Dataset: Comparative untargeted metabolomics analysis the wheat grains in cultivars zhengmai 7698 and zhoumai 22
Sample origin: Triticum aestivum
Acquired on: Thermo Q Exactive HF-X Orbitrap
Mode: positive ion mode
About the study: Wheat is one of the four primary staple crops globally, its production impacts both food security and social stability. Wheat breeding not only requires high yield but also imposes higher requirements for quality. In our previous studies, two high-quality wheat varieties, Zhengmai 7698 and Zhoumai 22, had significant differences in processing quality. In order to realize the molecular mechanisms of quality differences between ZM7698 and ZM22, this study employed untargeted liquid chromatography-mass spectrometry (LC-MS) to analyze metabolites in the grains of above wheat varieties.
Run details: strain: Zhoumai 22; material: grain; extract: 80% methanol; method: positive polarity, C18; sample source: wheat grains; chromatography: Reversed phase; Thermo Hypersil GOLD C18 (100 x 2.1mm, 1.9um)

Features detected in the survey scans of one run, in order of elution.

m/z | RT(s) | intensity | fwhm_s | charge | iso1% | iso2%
875.557 | 529 | 1.9e7 | 41 | 1 | 31 | -
309.240 | 529 | 1.9e7 | 4 | 1 | 18 | -
353.268 | 529 | 1.3e7 | 4 | 1 | 24 | -
487.231 | 529 | 1.0e7 | 5 | 1 | 21 | -
411.286 | 529 | 8.4e6 | 6 | - | - | -
300.221 | 529 | 6.9e6 | 4 | - | - | -
591.498 | 529 | 4.3e6 | 22 | - | - | -
461.287 | 529 | 4.3e6 | 10 | 1 | 25 | -
505.253 | 529 | 4.2e6 | 5 | - | - | -
411.769 | 529 | 1.9e7 | 29 | 2 | 53 | -
343.222 | 529 | 1.2e7 | 5 | 1 | 21 | -
194.115 | 529 | 4.4e6 | 4 | - | - | -
791.481 | 529 | 4.1e6 | 37 | 1 | 50 | -
368.277 | 530 | 2.0e7 | 5 | 1 | 24 | -
809.576 | 530 | 8.8e6 | 42 | - | - | -
677.371 | 530 | 2.6e7 | 5 | 1 | 37 | 9
278.146 | 530 | 1.8e7 | 5 | 2 | 33 | -
337.235 | 530 | 1.2e7 | 5 | 1 | 20 | -
499.325 | 530 | 1.1e7 | 5 | 1 | 27 | -
607.306 | 530 | 1.0e7 | 4 | 1 | 36 | -
601.289 | 530 | 9.1e6 | 5 | 1 | 32 | -
385.292 | 530 | 7.4e6 | 14 | - | - | -
555.293 | 530 | 6.7e6 | 5 | - | - | -
352.246 | 530 | 5.7e6 | 5 | - | - | -
300.209 | 530 | 4.4e6 | 10 | - | - | -
534.363 | 530 | 4.1e6 | 5 | - | - | -
481.365 | 530 | 4.1e6 | 9 | - | - | -
368.217 | 532 | 4.7e6 | 6 | - | - | -
531.256 | 532 | 7.5e6 | 5 | 1 | 25 | -
467.350 | 532 | 6.4e6 | 7 | 1 | 38 | -
362.926 | 532 | 5.3e6 | 16 | - | - | -
316.204 | 532 | 5.1e6 | 8 | - | - | -
942.541 | 532 | 4.8e6 | 19 | - | - | -
794.611 | 533 | 2.1e7 | 29 | 1 | 47 | 15
513.319 | 533 | 2.0e7 | 5 | 1 | 37 | -
362.200 | 533 | 1.9e7 | 7 | 1 | 23 | -
463.318 | 533 | 1.2e7 | 13 | 1 | 31 | -
243.211 | 533 | 1.1e7 | 13 | 1 | 20 | -
429.318 | 533 | 1.0e7 | 10 | 1 | 32 | -
158.964 | 533 | 9.1e6 | 117 | - | - | -
631.491 | 533 | 7.5e6 | 63 | - | - | -
344.256 | 533 | 6.5e6 | 5 | 1 | 23 | -
504.306 | 533 | 6.4e6 | 6 | 1 | 28 | -
553.298 | 533 | 1.9e7 | 4 | 1 | 29 | -
441.336 | 533 | 7.2e6 | 7 | 1 | 31 | -
483.344 | 533 | 5.6e6 | 8 | 1 | 27 | -
413.302 | 533 | 4.3e6 | 4 | - | - | -
613.407 | 534 | 2.1e7 | 8 | 1 | 39 | -
575.282 | 534 | 8.1e6 | 5 | 1 | 31 | -
473.344 | 534 | 7.9e6 | 13 | 1 | 29 | -
399.250 | 534 | 4.1e6 | 4 | - | - | -
348.287 | 534 | 2.2e7 | 5 | 1 | 21 | -
769.498 | 534 | 6.8e6 | 36 | - | - | -
868.534 | 534 | 5.5e6 | 29 | - | - | -
347.255 | 534 | 5.5e6 | 5 | - | - | -
553.256 | 535 | 1.1e7 | 4 | 1 | 36 | -
266.248 | 535 | 5.5e6 | 9 | - | - | -
288.230 | 536 | 1.9e7 | 8 | 1 | 21 | -
461.302 | 536 | 7.8e6 | 5 | 1 | 30 | -
618.227 | 536 | 5.5e6 | 13 | - | - | -
387.205 | 536 | 1.8e7 | 5 | 1 | 22 | -
285.242 | 536 | 1.8e7 | 5 | 1 | 21 | -
184.170 | 536 | 6.7e6 | 6 | - | - | -
393.222 | 536 | 6.7e6 | 4 | - | - | -
156.138 | 536 | 5.2e6 | 5 | - | - | -
370.226 | 536 | 4.6e6 | 5 | - | - | -
301.214 | 536 | 3.9e6 | 5 | - | - | -
406.187 | 536 | 3.9e6 | 5 | - | - | -
507.488 | 537 | 2.3e7 | 4 | 1 | 38 | -
578.475 | 537 | 7.2e6 | 3 | - | - | -
198.185 | 537 | 6.9e6 | 6 | - | - | -
170.154 | 537 | 6.0e6 | 5 | - | - | -
212.201 | 537 | 5.9e6 | 5 | - | - | -
303.252 | 537 | 5.6e6 | 5 | - | - | -
354.249 | 537 | 5.0e6 | 7 | - | - | -
149.132 | 537 | 4.7e6 | 9 | - | - | -
142.123 | 537 | 4.6e6 | 9 | - | - | -
538.388 | 537 | 4.2e6 | 5 | - | - | -
273.221 | 537 | 4.2e6 | 4 | - | - | -
114.091 | 537 | 3.8e6 | 10 | - | - | -
516.306 | 537 | 2.9e7 | 10 | 1 | 30 | -
344.217 | 537 | 1.3e7 | 5 | 1 | 21 | -
255.245 | 537 | 6.8e6 | 5 | - | - | -
320.256 | 537 | 6.3e6 | 5 | - | - | -
670.431 | 537 | 5.4e6 | 9 | - | - | -
317.179 | 537 | 4.8e6 | 4 | - | - | -
672.279 | 537 | 4.7e6 | 6 | - | - | -
537.382 | 537 | 4.7e6 | 9 | - | - | -
135.117 | 537 | 4.6e6 | 9 | - | - | -
370.295 | 537 | 4.3e6 | 4 | - | - | -
128.107 | 537 | 4.0e6 | 9 | - | - | -
163.148 | 537 | 4.0e6 | 11 | - | - | -
121.101 | 537 | 3.9e6 | 10 | - | - | -
494.324 | 538 | 2.6e7 | 9 | 1 | 27 | -
277.215 | 538 | 2.2e7 | 5 | 1 | 19 | -
604.292 | 538 | 1.4e7 | 6 | 1 | 34 | -
437.221 | 538 | 1.3e7 | 5 | 1 | 29 | 40
619.285 | 538 | 8.1e6 | 5 | 1 | 27 | -
443.237 | 538 | 7.4e6 | 4 | - | - | -
406.267 | 538 | 5.4e6 | 4 | - | - | -
1281.838 | 538 | 5.4e6 | 6 | 1 | 70 | 86
385.243 | 538 | 5.0e6 | 4 | - | - | -
455.777 | 538 | 4.1e6 | 3 | - | - | -
671.433 | 538 | 3.9e6 | 5 | - | - | -
258.623 | 538 | 1.5e7 | 4 | 2 | 24 | -
590.244 | 538 | 1.4e7 | 10 | 1 | 28 | -
1301.902 | 538 | 1.4e7 | 5 | 1 | 75 | 74
460.282 | 538 | 1.2e7 | 5 | 1 | 24 | -
658.231 | 538 | 9.2e6 | 10 | 1 | 33 | -
518.290 | 538 | 8.4e6 | 3 | 2 | 60 | -
678.297 | 538 | 8.1e6 | 6 | - | - | -
276.244 | 538 | 7.3e6 | 6 | - | - | -
104.107 | 538 | 6.9e6 | 8 | - | - | -
1041.588 | 538 | 6.9e6 | 5 | 1 | 59 | -
673.435 | 538 | 5.9e6 | 3 | 2 | 91 | -
529.280 | 538 | 5.6e6 | 3 | - | - | -
487.213 | 538 | 5.1e6 | 5 | - | - | -
558.295 | 538 | 5.1e6 | 5 | - | - | -
1019.607 | 538 | 5.0e6 | 3 | 1 | 55 | -
746.283 | 538 | 4.8e6 | 4 | - | - | -
977.559 | 538 | 4.7e6 | 3 | 1 | 57 | -
999.541 | 538 | 4.7e6 | 4 | 1 | 53 | -
955.578 | 538 | 4.2e6 | 3 | - | - | -
254.260 | 538 | 4.1e6 | 10 | - | - | -
649.405 | 538 | 3.8e6 | 7 | 2 | 69 | -
473.197 | 539 | 7.5e6 | 6 | 1 | 25 | -
349.271 | 539 | 5.3e6 | 12 | - | - | -
351.221 | 539 | 5.0e6 | 23 | - | - | -
584.227 | 539 | 4.8e6 | 11 | - | - | -
1303.819 | 539 | 4.5e6 | 6 | 1 | 99 | 64
641.267 | 539 | 4.1e6 | 6 | - | - | -
524.262 | 539 | 4.0e6 | 10 | - | - | -
374.303 | 540 | 2.3e7 | 6 | 1 | 23 | -
884.525 | 540 | 4.0e6 | 7 | - | - | -
544.264 | 540 | 2.9e7 | 6 | 1 | 33 | -
1058.650 | 540 | 8.1e6 | 4 | 1 | 54 | -
537.812 | 540 | 7.6e6 | 4 | - | - | -
516.789 | 540 | 6.7e6 | 4 | 2 | 49 | -
566.247 | 540 | 6.6e6 | 6 | - | - | -
649.449 | 540 | 3.8e6 | 5 | - | - | -
522.282 | 541 | 2.0e7 | 5 | 1 | 27 | -
536.310 | 541 | 1.0e7 | 4 | 2 | 48 | -
668.927 | 541 | 9.0e6 | 5 | 2 | 101 | -
747.492 | 541 | 8.7e6 | 33 | 1 | 57 | -
245.226 | 541 | 2.8e7 | 5 | 1 | 17 | -
1320.881 | 541 | 1.8e7 | 5 | 1 | 81 | 88
492.308 | 541 | 1.6e7 | 5 | 1 | 27 | -
514.290 | 541 | 1.6e7 | 5 | 1 | 33 | -
555.293 | 541 | 1.5e7 | 5 | 1 | 34 | -
534.363 | 541 | 1.3e7 | 5 | 1 | 38 | -
1055.648 | 541 | 1.0e7 | 4 | 1 | 54 | -
561.301 | 541 | 1.0e7 | 5 | 1 | 32 | -
499.326 | 541 | 8.1e6 | 4 | - | - | -
623.271 | 541 | 8.0e6 | 5 | 1 | 29 | -
605.423 | 541 | 5.3e6 | 6 | - | - | -
331.284 | 541 | 4.5e6 | 4 | - | - | -
577.518 | 541 | 3.8e6 | 28 | - | - | -
607.306 | 542 | 2.7e7 | 5 | 1 | 35 | 7
376.318 | 542 | 2.2e7 | 6 | 1 | 24 | -
601.289 | 542 | 2.2e7 | 5 | 1 | 32 | -
517.371 | 542 | 6.5e6 | 7 | 1 | 37 | -
319.224 | 542 | 6.3e6 | 5 | - | - | -
404.766 | 542 | 6.2e6 | 5 | 2 | 63 | -
347.172 | 542 | 6.1e6 | 6 | 2 | 40 | -
1038.586 | 542 | 5.2e6 | 5 | - | - | -
568.339 | 542 | 3.9e6 | 5 | 1 | 59 | -
605.337 | 542 | 3.9e6 | 2 | - | - | -
392.313 | 542 | 3.8e6 | 12 | - | - | -
242.248 | 543 | 1.7e7 | 5 | 1 | 19 | -
264.230 | 543 | 9.6e6 | 4 | - | - | -
561.397 | 543 | 6.5e6 | 5 | - | - | -
363.250 | 543 | 1.2e7 | 4 | - | - | -
473.344 | 543 | 8.6e6 | 5 | - | - | -
276.215 | 543 | 8.2e6 | 9 | - | - | -
393.272 | 543 | 6.6e6 | 4 | - | - | -
804.639 | 543 | 6.0e6 | 15 | - | - | -
669.933 | 543 | 5.7e6 | 6 | - | - | -
804.479 | 543 | 4.6e6 | 16 | - | - | -
253.214 | 543 | 3.9e6 | 4 | - | - | -
553.470 | 543 | 3.8e6 | 6 | - | - | -
523.260 | 544 | 2.4e7 | 10 | - | - | -
703.387 | 544 | 1.8e7 | 5 | 1 | 42 | -
516.239 | 544 | 1.6e7 | 5 | 1 | 31 | -
467.297 | 544 | 7.7e6 | 4 | 1 | 31 | -
407.145 | 544 | 5.2e6 | 6 | - | - | -
553.251 | 545 | 2.4e7 | 5 | 1 | 25 | -
528.306 | 545 | 1.1e7 | 5 | 1 | 27 | -
506.325 | 545 | 8.8e6 | 4 | 1 | 23 | -
671.360 | 545 | 4.3e6 | 4 | - | - | -
547.234 | 545 | 3.9e6 | 5 | - | - | -
531.269 | 546 | 3.0e7 | 5 | 1 | 28 | -
335.255 | 546 | 1.0e7 | 5 | 1 | 23 | -
341.266 | 546 | 6.8e6 | 5 | - | - | -
611.391 | 546 | 6.2e6 | 5 | 1 | 43 | -
782.636 | 546 | 5.5e6 | 18 | - | - | -
297.240 | 546 | 4.5e6 | 6 | - | - | -
804.621 | 546 | 4.2e6 | 14 | - | - | -
1120.720 | 546 | 4.0e6 | 5 | - | - | -
566.321 | 546 | 5.7e6 | 6 | 1 | 38 | -
803.052 | 546 | 4.0e6 | 15 | - | - | -
476.274 | 547 | 2.6e7 | 4 | 1 | 23 | -
745.477 | 547 | 1.7e7 | 17 | 1 | 49 | -
603.334 | 547 | 1.2e7 | 6 | 1 | 33 | -
454.292 | 547 | 1.2e7 | 5 | 1 | 35 | -
313.273 | 547 | 1.1e7 | 9 | 1 | 23 | -
820.524 | 547 | 8.1e6 | 14 | 1 | 49 | -
421.344 | 547 | 1.8e7 | 10 | 1 | 32 | -
805.052 | 547 | 1.2e7 | 11 | - | - | -
498.379 | 547 | 7.8e6 | 5 | 1 | 33 | -
498.256 | 547 | 6.4e6 | 5 | 1 | 22 | -
822.539 | 547 | 4.5e6 | 13 | 1 | 37 | -
934.508 | 547 | 4.2e6 | 9 | - | - | -
802.044 | 547 | 4.0e6 | 17 | 2 | 143 | -
520.360 | 548 | 1.0e7 | 3 | 1 | 29 | -
451.354 | 548 | 8.9e6 | 8 | - | - | -
866.521 | 548 | 8.9e6 | 22 | 1 | 60 | -
403.357 | 548 | 8.9e6 | 10 | 1 | 36 | -
430.913 | 548 | 5.4e6 | 8 | - | - | -
445.232 | 548 | 4.7e6 | 5 | - | - | -
572.293 | 548 | 4.5e6 | 5 | - | - | -
295.224 | 548 | 1.2e7 | 4 | 1 | 17 | -
399.362 | 548 | 1.0e7 | 18 | - | - | -
940.526 | 548 | 8.3e6 | 14 | 1 | 53 | -
333.240 | 548 | 8.1e6 | 5 | - | - | -
317.206 | 548 | 5.4e6 | 3 | - | - | -
1196.337 | 548 | 5.4e6 | 9 | 2 | 93 | -
441.336 | 548 | 3.9e6 | 5 | - | - | -
806.059 | 549 | 1.0e7 | 10 | - | - | -
437.287 | 549 | 8.2e6 | 5 | 1 | 25 | -
1197.846 | 549 | 3.9e6 | 13 | - | - | -
515.319 | 550 | 1.4e7 | 5 | 1 | 30 | -
814.270 | 550 | 7.9e6 | 9 | - | - | -
408.241 | 550 | 6.9e6 | 5 | - | - | -
299.198 | 550 | 4.8e6 | 8 | - | - | -
429.372 | 550 | 4.3e6 | 11 | - | - | -
746.283 | 551 | 1.3e7 | 9 | - | - | -
509.308 | 551 | 8.3e6 | 5 | - | - | -
1391.871 | 551 | 7.7e6 | 5 | 1 | 97 | 51
520.411 | 551 | 4.6e6 | 4 | - | - | -
542.548 | 551 | 4.4e6 | 5 | - | - | -
678.296 | 551 | 2.3e7 | 8 | 1 | 39 | -
1065.222 | 551 | 1.1e7 | 6 | 1 | 58 | -
271.658 | 551 | 8.5e6 | 6 | 2 | 42 | -
288.652 | 551 | 7.6e6 | 6 | 2 | 52 | -
1065.724 | 551 | 6.6e6 | 6 | 2 | 96 | -
740.267 | 551 | 5.9e6 | 9 | - | - | -
832.972 | 551 | 5.7e6 | 4 | 2 | 97 | -
903.967 | 551 | 5.0e6 | 4 | 2 | 83 | -
930.094 | 551 | 4.6e6 | 5 | 2 | 141 | -
662.941 | 551 | 4.0e6 | 3 | - | - | -
550.304 | 552 | 2.7e7 | 6 | 2 | 64 | -
502.329 | 552 | 2.5e7 | 8 | 1 | 38 | -
558.295 | 552 | 2.4e7 | 5 | 1 | 28 | -
104.107 | 552 | 2.2e7 | 4 | - | - | -
673.436 | 552 | 1.6e7 | 6 | 2 | 74 | -
798.978 | 552 | 1.5e7 | 4 | 2 | 78 | -
835.981 | 552 | 1.2e7 | 5 | 2 | 75 | -
1062.155 | 552 | 1.1e7 | 4 | 1 | 37 | -
461.204 | 552 | 9.0e6 | 6 | - | - | -
531.324 | 552 | 8.6e6 | 5 | 2 | 92 | -
967.095 | 552 | 7.6e6 | 4 | 2 | 105 | -
1193.270 | 552 | 6.8e6 | 3 | 1 | 48 | -
1227.264 | 552 | 5.9e6 | 3 | - | - | -
600.279 | 552 | 5.4e6 | 6 | - | - | -
681.418 | 552 | 4.7e6 | 6 | 2 | 59 | -
588.314 | 552 | 4.6e6 | 7 | - | - | -
1058.646 | 552 | 4.4e6 | 2 | - | - | -
1193.772 | 552 | 4.2e6 | 4 | 2 | 79 | -
117.959 | 552 | 3.9e6 | 3 | - | - | -
801.987 | 552 | 2.9e7 | 4 | 2 | 75 | -
933.101 | 552 | 1.4e7 | 5 | 2 | 121 | -
1197.628 | 552 | 1.1e7 | 4 | 1 | 43 | -
1096.149 | 552 | 7.7e6 | 3 | - | - | -
542.820 | 552 | 6.7e6 | 4 | - | - | -
1064.217 | 552 | 6.7e6 | 6 | 2 | 92 | -
869.975 | 552 | 5.6e6 | 4 | 2 | 83 | -
704.421 | 552 | 4.7e6 | 8 | - | - | -
115.516 | 552 | 4.0e6 | 3 | - | - | -
626.274 | 553 | 1.6e7 | 8 | 1 | 33 | -
559.131 | 553 | 1.5e7 | 6 | 1 | 40 | 25
575.413 | 553 | 9.4e6 | 13 | - | - | -
1280.921 | 553 | 7.1e6 | 6 | - | - | -
144.652 | 553 | 4.2e6 | 8 | - | - | -
1325.391 | 553 | 4.1e6 | 5 | - | - | -
662.439 | 553 | 3.9e6 | 7 | - | - | -
670.427 | 554 | 1.5e7 | 8 | 2 | 86 | -
277.216 | 554 | 7.9e6 | 9 | - | - | -
374.266 | 554 | 7.2e6 | 4 | - | - | -
221.629 | 554 | 7.1e6 | 3 | - | - | -
411.286 | 554 | 6.2e6 | 7 | 2 | 67 | -
674.944 | 554 | 4.4e6 | 6 | - | - | -
387.250 | 554 | 1.5e7 | 3 | - | - | -
280.650 | 554 | 6.1e6 | 7 | - | - | -
311.256 | 554 | 4.8e6 | 20 | - | - | -
371.101 | 554 | 4.4e6 | 5 | - | - | -
321.179 | 554 | 4.0e6 | 4 | - | - | -
558.903 | 555 | 1.1e7 | 7 | 2 | 82 | -
747.287 | 555 | 5.1e6 | 9 | - | - | -
529.298 | 555 | 4.2e6 | 5 | - | - | -
619.285 | 555 | 1.7e7 | 5 | 1 | 34 | -
400.365 | 555 | 4.1e6 | 14 | - | - | -
116.986 | 556 | 2.6e7 | 8 | - | - | -
109.101 | 556 | 1.9e7 | 4 | - | - | -
128.107 | 556 | 1.7e7 | 5 | - | - | -
641.267 | 556 | 8.8e6 | 6 | - | - | -
690.017 | 556 | 7.4e6 | 9 | - | - | -
123.117 | 557 | 1.5e7 | 5 | - | - | -
399.308 | 557 | 1.3e7 | 13 | - | - | -
380.264 | 557 | 6.5e6 | 8 | - | - | -
368.209 | 557 | 6.3e6 | 12 | - | - | -
280.312 | 557 | 6.1e6 | 12 | - | - | -
469.329 | 557 | 4.6e6 | 8 | - | - | -
302.345 | 557 | 2.1e7 | 9 | 1 | 22 | -
302.189 | 557 | 1.4e7 | 3 | - | - | -
121.101 | 557 | 1.3e7 | 5 | - | - | -
782.653 | 557 | 7.1e6 | 23 | - | - | -
419.290 | 557 | 6.1e6 | 4 | - | - | -
280.248 | 558 | 2.4e7 | 5 | - | - | -
550.390 | 558 | 1.2e7 | 14 | - | - | -
397.310 | 558 | 9.9e6 | 4 | - | - | -
303.275 | 558 | 9.5e6 | 4 | - | - | -
300.849 | 558 | 6.8e6 | 10 | - | - | -
123.081 | 558 | 4.2e6 | 11 | - | - | -
302.290 | 558 | 2.6e7 | 4 | - | - | -
128.107 | 558 | 2.5e7 | 2 | - | - | -
280.303 | 558 | 1.1e7 | 4 | - | - | -
644.475 | 558 | 1.1e7 | 10 | - | - | -
718.530 | 558 | 1.0e7 | 21 | - | - | -
319.195 | 558 | 6.7e6 | 5 | - | - | -
1027.580 | 558 | 5.1e6 | 4 | - | - | -
196.206 | 558 | 4.7e6 | 11 | - | - | -
433.232 | 559 | 1.2e7 | 4 | - | - | -
151.148 | 559 | 9.7e6 | 10 | - | - | -
301.969 | 559 | 9.4e6 | 7 | - | - | -
280.219 | 559 | 8.2e6 | 10 | - | - | -
627.494 | 559 | 8.1e6 | 11 | - | - | -
247.233 | 559 | 7.9e6 | 12 | - | - | -
171.157 | 559 | 5.9e6 | 8 | - | - | -
425.266 | 559 | 5.8e6 | 5 | - | - | -
125.096 | 559 | 5.8e6 | 10 | - | - | -
355.284 | 559 | 2.5e7 | 5 | 1 | 22 | -
498.257 | 559 | 2.5e7 | 5 | 1 | 23 | -
123.117 | 559 | 2.1e7 | 9 | - | - | -
135.117 | 559 | 2.1e7 | 7 | - | - | -
133.101 | 559 | 1.9e7 | 7 | - | - | -
154.123 | 559 | 1.1e7 | 10 | - | - | -
107.086 | 559 | 8.7e6 | 9 | - | - | -
302.516 | 559 | 7.8e6 | 5 | - | - | -
439.237 | 559 | 7.7e6 | 5 | - | - | -
445.253 | 559 | 6.8e6 | 3 | - | - | -
438.220 | 559 | 5.7e6 | 11 | - | - | -
566.244 | 559 | 5.2e6 | 3 | - | - | -
616.003 | 559 | 5.2e6 | 3 | - | - | -
436.282 | 559 | 4.7e6 | 4 | - | - | -
119.086 | 560 | 1.7e7 | 7 | - | - | -
313.273 | 560 | 1.6e7 | 6 | - | - | -
221.633 | 560 | 1.4e7 | 14 | - | - | -
203.180 | 560 | 1.3e7 | 10 | - | - | -
167.143 | 560 | 1.2e7 | 11 | - | - | -
153.127 | 560 | 9.7e6 | 10 | - | - | -
137.132 | 560 | 9.6e6 | 11 | - | - | -
199.189 | 560 | 9.5e6 | 13 | - | - | -
301.918 | 560 | 9.3e6 | 13 | - | - | -
111.081 | 560 | 6.5e6 | 12 | - | - | -
922.728 | 560 | 5.0e6 | 9 | - | - | -
162.136 | 560 | 4.8e6 | 10 | - | - | -
115.054 | 560 | 4.3e6 | 9 | - | - | -
128.107 | 560 | 2.4e7 | 3 | - | - | -
196.170 | 560 | 2.2e7 | 12 | - | - | -
121.101 | 560 | 2.0e7 | 9 | - | - | -
531.386 | 560 | 1.1e7 | 13 | - | - | -
619.439 | 560 | 6.9e6 | 12 | - | - | -
286.271 | 560 | 6.3e6 | 9 | - | - | -
176.152 | 560 | 4.8e6 | 11 | - | - | -
163.148 | 561 | 2.5e7 | 13 | - | - | -
133.101 | 561 | 2.4e7 | 6 | - | - | -
578.493 | 561 | 2.4e7 | 8 | 2 | 84 | -
193.159 | 561 | 1.5e7 | 11 | - | - | -
487.360 | 561 | 1.4e7 | 13 | - | - | -
221.190 | 561 | 1.0e7 | 11 | - | - | -
562.529 | 561 | 8.4e6 | 9 | - | - | -
221.226 | 561 | 7.7e6 | 10 | - | - | -
336.221 | 561 | 6.8e6 | 11 | - | - | -
283.273 | 561 | 6.1e6 | 11 | - | - | -
140.107 | 561 | 6.0e6 | 7 | - | - | -
182.191 | 561 | 4.7e6 | 6 | - | - | -
109.101 | 561 | 2.9e7 | 3 | 1 | 12 | -
161.132 | 561 | 2.8e7 | 12 | - | - | -
189.164 | 561 | 2.5e7 | 11 | 1 | 15 | -
147.117 | 561 | 2.5e7 | 7 | 1 | 14 | -
643.472 | 561 | 2.5e7 | 11 | - | - | -
149.132 | 561 | 2.3e7 | 12 | 1 | 18 | -
532.273 | 561 | 2.1e7 | 6 | - | - | -
114.092 | 561 | 1.8e7 | 12 | - | - | -
1277.902 | 561 | 1.8e7 | 5 | 1 | 82 | 60
179.179 | 561 | 1.7e7 | 10 | - | - | -
182.154 | 561 | 1.6e7 | 11 | - | - | -
179.143 | 561 | 1.4e7 | 11 | - | - | -
443.334 | 561 | 1.4e7 | 14 | 1 | 24 | -
292.263 | 561 | 1.3e7 | 9 | - | - | -
